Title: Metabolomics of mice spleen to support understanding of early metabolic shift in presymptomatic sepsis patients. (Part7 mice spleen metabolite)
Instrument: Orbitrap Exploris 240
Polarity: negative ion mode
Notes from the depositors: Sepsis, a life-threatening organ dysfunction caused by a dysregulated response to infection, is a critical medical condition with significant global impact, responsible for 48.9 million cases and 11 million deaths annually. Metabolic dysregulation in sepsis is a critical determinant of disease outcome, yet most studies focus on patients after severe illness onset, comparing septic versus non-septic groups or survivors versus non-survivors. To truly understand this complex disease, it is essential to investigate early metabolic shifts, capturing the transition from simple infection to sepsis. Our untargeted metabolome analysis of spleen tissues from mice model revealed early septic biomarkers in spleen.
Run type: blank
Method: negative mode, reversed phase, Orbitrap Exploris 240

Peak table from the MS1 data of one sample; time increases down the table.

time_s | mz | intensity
93 | 96.970 | 2.9e4
93 | 539.788 | 2.4e4
97 | 246.965 | 4.4e4
107 | 217.871 | 3.5e4
109 | 482.790 | 3.8e4
109 | 274.960 | 2.5e4
114 | 177.957 | 3.0e4
115 | 145.941 | 5.3e4
118 | 228.846 | 9.6e4
118 | 257.819 | 7.5e4
118 | 283.856 | 7.4e4
118 | 240.872 | 5.9e4
118 | 285.853 | 5.1e4
118 | 216.870 | 4.0e4
118 | 253.965 | 2.2e4
118 | 255.822 | 7.7e4
118 | 199.805 | 5.3e4
118 | 211.918 | 4.4e4
118 | 217.871 | 3.2e4
118 | 201.889 | 2.2e4
119 | 167.928 | 3.0e4
120 | 191.020 | 2.4e4
123 | 221.947 | 6.5e4
124 | 102.934 | 6.5e4
127 | 171.947 | 2.4e4
127 | 119.907 | 8.3e4
127 | 177.845 | 4.6e4
127 | 163.897 | 3.1e4
128 | 102.934 | 7.5e4
128 | 267.887 | 4.0e4
129 | 208.934 | 2.3e4
130 | 159.869 | 4.5e4
133 | 220.909 | 7.4e4
133 | 145.881 | 7.3e4
133 | 101.934 | 3.5e4
133 | 99.926 | 3.5e4
133 | 255.861 | 3.2e4
133 | 158.939 | 2.8e4
133 | 147.947 | 2.5e4
133 | 216.870 | 4.3e4
135 | 210.879 | 7.5e4
135 | 157.863 | 6.2e4
135 | 203.844 | 4.4e4
135 | 179.842 | 3.9e4
135 | 130.936 | 3.8e4
135 | 257.857 | 3.3e4
135 | 134.895 | 2.9e4
136 | 119.908 | 8.3e4
136 | 171.879 | 5.6e4
136 | 115.921 | 4.2e4
136 | 212.877 | 3.2e4
136 | 121.905 | 2.4e4
136 | 217.871 | 3.0e4
138 | 102.934 | 7.6e4
138 | 216.872 | 4.2e4
141 | 102.934 | 7.5e4
143 | 210.885 | 2.4e4
145 | 126.905 | 2.5e4
145 | 568.720 | 2.2e4
149 | 146.931 | 3.9e4
150 | 102.934 | 7.9e4
154 | 216.870 | 4.1e4
156 | 208.934 | 2.8e4
157 | 145.941 | 4.6e4
160 | 146.931 | 4.2e4
160 | 217.871 | 3.2e4
163 | 98.907 | 3.3e4
163 | 145.941 | 5.6e4
166 | 119.907 | 4.9e4
166 | 216.870 | 4.5e4
166 | 218.868 | 3.2e4
169 | 455.787 | 4.4e4
171 | 102.933 | 7.0e4
173 | 216.871 | 4.5e4
177 | 102.934 | 8.3e4
178 | 646.687 | 3.4e4
180 | 208.934 | 2.9e4
180 | 235.910 | 2.6e4
182 | 134.895 | 9.0e4
182 | 99.926 | 8.4e4
182 | 115.921 | 7.8e4
182 | 163.897 | 7.5e4
182 | 130.936 | 6.8e4
182 | 147.947 | 4.9e4
182 | 121.905 | 4.8e4
182 | 261.851 | 4.2e4
182 | 145.923 | 3.2e4
182 | 127.942 | 2.7e4
182 | 202.929 | 2.5e4
182 | 199.851 | 2.2e4
183 | 117.929 | 4.2e4
183 | 102.934 | 8.0e4
185 | 143.910 | 2.3e4
192 | 101.934 | 3.8e4
192 | 217.871 | 3.7e4
192 | 119.908 | 6.0e4
194 | 102.934 | 7.4e4
195 | 601.717 | 2.6e4
198 | 134.895 | 2.2e4
205 | 102.934 | 8.3e4
205 | 208.934 | 2.5e4
206 | 119.908 | 6.4e4
206 | 141.912 | 6.3e4
206 | 115.921 | 2.8e4
209 | 216.871 | 4.2e4
210 | 311.852 | 2.2e4
212 | 660.710 | 2.3e4
216 | 210.885 | 2.4e4
222 | 119.908 | 5.9e4
222 | 163.897 | 2.9e4
222 | 134.895 | 2.8e4
228 | 145.941 | 5.1e4
228 | 210.884 | 3.2e4
229 | 102.934 | 8.2e4
230 | 98.907 | 3.3e4
230 | 556.720 | 2.6e4
234 | 208.935 | 3.4e4
234 | 216.871 | 3.7e4
237 | 101.934 | 6.8e4
237 | 115.921 | 5.5e4
237 | 130.936 | 5.1e4
237 | 163.897 | 4.8e4
237 | 99.926 | 4.7e4
237 | 218.868 | 4.1e4
237 | 134.895 | 3.7e4
237 | 147.947 | 3.3e4
237 | 121.905 | 2.6e4
237 | 127.942 | 2.3e4
240 | 164.836 | 7.6e4
240 | 183.848 | 5.4e4
240 | 189.858 | 4.3e4
240 | 288.081 | 3.0e4
240 | 338.830 | 2.5e4
241 | 265.015 | 8.5e4
241 | 283.077 | 8.1e4
241 | 294.088 | 7.0e4
241 | 188.941 | 6.8e4
241 | 343.031 | 6.5e4
241 | 267.012 | 6.0e4
241 | 298.050 | 5.9e4
241 | 448.212 | 5.8e4
241 | 302.063 | 5.5e4
241 | 213.918 | 5.1e4
241 | 229.937 | 4.6e4
241 | 370.196 | 4.6e4
241 | 300.992 | 4.1e4
241 | 434.012 | 3.7e4
241 | 548.939 | 3.4e4
241 | 302.989 | 3.4e4
241 | 302.874 | 3.2e4
241 | 233.051 | 2.6e4
241 | 543.158 | 2.5e4
241 | 309.070 | 2.4e4
241 | 189.940 | 2.4e4
241 | 288.022 | 2.4e4
241 | 199.936 | 2.3e4
241 | 751.867 | 2.3e4
241 | 560.939 | 2.2e4
242 | 231.054 | 6.8e4
242 | 425.224 | 6.6e4
242 | 432.011 | 6.2e4
242 | 403.008 | 6.0e4
242 | 339.838 | 5.2e4
242 | 274.037 | 4.3e4
242 | 238.859 | 4.1e4
242 | 92.920 | 3.9e4
242 | 320.864 | 3.7e4
242 | 163.929 | 3.5e4
242 | 702.096 | 3.4e4
242 | 185.845 | 3.3e4
242 | 157.931 | 3.1e4
242 | 352.054 | 2.5e4
242 | 330.072 | 2.5e4
242 | 327.084 | 2.5e4
242 | 577.941 | 2.4e4
242 | 89.941 | 2.3e4
242 | 186.934 | 2.3e4
242 | 240.076 | 2.3e4
242 | 593.937 | 2.2e4
242 | 283.060 | 2.2e4
243 | 187.861 | 7.0e4
243 | 248.887 | 5.2e4
243 | 305.870 | 3.2e4
243 | 175.942 | 3.1e4
243 | 343.995 | 8.2e4
243 | 203.889 | 4.2e4
247 | 216.870 | 3.6e4
247 | 332.796 | 2.6e4
248 | 455.758 | 3.8e4
249 | 210.879 | 5.3e4
249 | 217.871 | 2.8e4
249 | 225.912 | 2.4e4
249 | 218.868 | 2.8e4
250 | 496.790 | 6.0e4
250 | 145.941 | 5.0e4
250 | 209.935 | 2.3e4
251 | 146.931 | 5.0e4
251 | 309.856 | 4.7e4
251 | 469.781 | 3.3e4
251 | 88.933 | 3.0e4
251 | 453.786 | 8.7e4
251 | 509.797 | 3.5e4
251 | 539.788 | 2.5e4
252 | 263.866 | 4.4e4
252 | 599.718 | 3.5e4
252 | 646.686 | 3.2e4
252 | 342.825 | 3.0e4
252 | 184.890 | 2.9e4
252 | 235.910 | 2.5e4
253 | 500.785 | 5.4e4
253 | 295.882 | 4.8e4
255 | 102.934 | 8.4e4
256 | 466.792 | 4.4e4
256 | 601.689 | 2.2e4
257 | 334.838 | 3.7e4
257 | 138.860 | 2.7e4
258 | 189.858 | 4.8e4
261 | 601.718 | 2.4e4
262 | 253.965 | 4.1e4
262 | 289.942 | 2.3e4
268 | 87.009 | 3.3e4
270 | 191.020 | 4.2e4
270 | 228.897 | 3.5e4
271 | 237.933 | 7.9e4
271 | 227.905 | 7.6e4
271 | 229.902 | 6.6e4
271 | 171.879 | 5.5e4
271 | 217.871 | 3.1e4
271 | 247.962 | 4.6e4
271 | 239.931 | 2.3e4
276 | 216.870 | 3.7e4
277 | 146.935 | 2.9e4
278 | 486.787 | 2.7e4
279 | 340.854 | 3.9e4
281 | 119.907 | 9.2e4
281 | 216.871 | 3.7e4
285 | 137.036 | 3.5e4
288 | 483.794 | 2.3e4
291 | 235.944 | 4.2e4
294 | 240.872 | 6.3e4
294 | 216.872 | 3.4e4
296 | 237.934 | 5.6e4
298 | 285.853 | 6.2e4
298 | 218.868 | 3.3e4
299 | 203.844 | 4.6e4
299 | 184.856 | 2.6e4
302 | 227.905 | 5.8e4
302 | 163.897 | 5.7e4
302 | 134.895 | 4.4e4
302 | 216.870 | 3.8e4
302 | 121.904 | 3.8e4
302 | 130.936 | 3.7e4
302 | 142.914 | 3.6e4
302 | 99.926 | 3.4e4
302 | 244.884 | 3.0e4
302 | 211.831 | 2.7e4
302 | 98.939 | 2.6e4
302 | 199.851 | 2.5e4
302 | 145.923 | 2.4e4
302 | 185.962 | 2.4e4
302 | 229.902 | 4.2e4
302 | 255.861 | 3.1e4
302 | 228.897 | 2.7e4
303 | 103.040 | 4.7e4
304 | 484.789 | 4.6e4
304 | 330.827 | 2.5e4
305 | 227.879 | 2.4e4
305 | 247.962 | 4.5e4
305 | 420.841 | 3.3e4
305 | 495.791 | 2.9e4
306 | 673.705 | 2.5e4
307 | 521.774 | 5.2e4
307 | 289.934 | 4.6e4
307 | 217.871 | 3.0e4
307 | 294.869 | 2.2e4
307 | 388.874 | 2.3e4
311 | 215.905 | 2.8e4
311 | 227.905 | 2.6e4
312 | 451.791 | 2.4e4
312 | 654.720 | 3.7e4
312 | 227.901 | 2.5e4
313 | 494.790 | 9.3e4
313 | 556.719 | 3.9e4
314 | 159.887 | 2.3e4
315 | 297.827 | 5.1e4
315 | 242.852 | 3.5e4
316 | 214.880 | 2.7e4
316 | 176.979 | 2.3e4
317 | 142.914 | 2.6e4
317 | 185.875 | 5.4e4
319 | 223.840 | 3.8e4
319 | 472.834 | 3.5e4
320 | 177.845 | 3.1e4
320 | 281.903 | 2.8e4
320 | 131.071 | 2.2e4
320 | 203.886 | 7.9e4
320 | 230.843 | 7.7e4
320 | 185.884 | 4.0e4
320 | 273.827 | 3.0e4
320 | 218.868 | 2.5e4
320 | 218.817 | 2.4e4
321 | 199.805 | 7.9e4
321 | 216.871 | 3.9e4
321 | 121.904 | 2.5e4
321 | 186.853 | 2.3e4
322 | 259.816 | 3.4e4
322 | 534.805 | 3.0e4
323 | 325.833 | 3.1e4
323 | 234.924 | 6.2e4
323 | 269.877 | 2.8e4
323 | 217.851 | 2.4e4
323 | 220.814 | 2.4e4
323 | 193.857 | 2.2e4
324 | 310.857 | 2.5e4
325 | 257.819 | 9.3e4
325 | 267.848 | 4.9e4
325 | 375.843 | 3.4e4
326 | 316.801 | 6.1e4
326 | 318.798 | 4.3e4
326 | 466.817 | 3.7e4
326 | 404.846 | 3.7e4
326 | 349.836 | 3.7e4
326 | 324.835 | 2.6e4
326 | 326.903 | 2.5e4
326 | 265.851 | 6.8e4
327 | 320.886 | 7.5e4
327 | 533.775 | 5.6e4
327 | 275.824 | 2.3e4
328 | 724.702 | 2.6e4
328 | 213.915 | 9.4e4
328 | 157.899 | 7.5e4
328 | 279.906 | 7.5e4
328 | 224.895 | 7.1e4
328 | 233.861 | 4.5e4
328 | 246.965 | 4.3e4
328 | 159.897 | 3.7e4
328 | 235.858 | 3.3e4
329 | 255.822 | 9.7e4
331 | 322.998 | 7.3e4
331 | 626.149 | 6.4e4
331 | 199.007 | 5.0e4
331 | 580.911 | 4.0e4
331 | 186.934 | 3.3e4
331 | 377.000 | 3.2e4
331 | 343.007 | 3.1e4
331 | 321.872 | 3.1e4
331 | 338.830 | 2.6e4
331 | 611.914 | 2.6e4
331 | 180.034 | 2.6e4
331 | 299.919 | 9.3e4
331 | 305.989 | 9.0e4
331 | 240.109 | 9.0e4
331 | 185.947 | 8.8e4
331 | 434.980 | 8.6e4
331 | 265.023 | 8.5e4
331 | 157.931 | 7.6e4
331 | 429.978 | 7.1e4
331 | 302.080 | 6.8e4
331 | 229.937 | 6.7e4
331 | 143.952 | 6.4e4
331 | 473.988 | 6.4e4
331 | 378.008 | 6.4e4
331 | 309.984 | 6.2e4
331 | 319.993 | 6.1e4
331 | 346.007 | 6.0e4
331 | 367.027 | 5.7e4
331 | 175.942 | 5.6e4
331 | 316.019 | 5.3e4
331 | 344.006 | 5.2e4
331 | 290.057 | 4.9e4
331 | 306.028 | 4.8e4
331 | 146.935 | 4.8e4
331 | 191.020 | 4.6e4
331 | 341.042 | 4.6e4
331 | 465.955 | 4.5e4
331 | 141.936 | 4.3e4
331 | 189.940 | 4.0e4
331 | 448.010 | 3.4e4
331 | 89.941 | 3.2e4
331 | 147.942 | 3.2e4
331 | 286.032 | 3.2e4
331 | 543.971 | 2.7e4
331 | 295.999 | 2.7e4
331 | 129.056 | 2.4e4
331 | 96.960 | 2.4e4
332 | 325.014 | 9.5e4
332 | 334.035 | 8.2e4
332 | 316.057 | 7.6e4
332 | 272.048 | 6.8e4
332 | 453.954 | 5.5e4
332 | 241.083 | 5.5e4
332 | 609.913 | 5.1e4
332 | 334.097 | 4.6e4
332 | 659.093 | 4.6e4
332 | 306.009 | 4.4e4
332 | 621.914 | 4.1e4
332 | 305.020 | 3.9e4
332 | 340.008 | 3.8e4
332 | 252.997 | 3.3e4
332 | 454.027 | 3.3e4
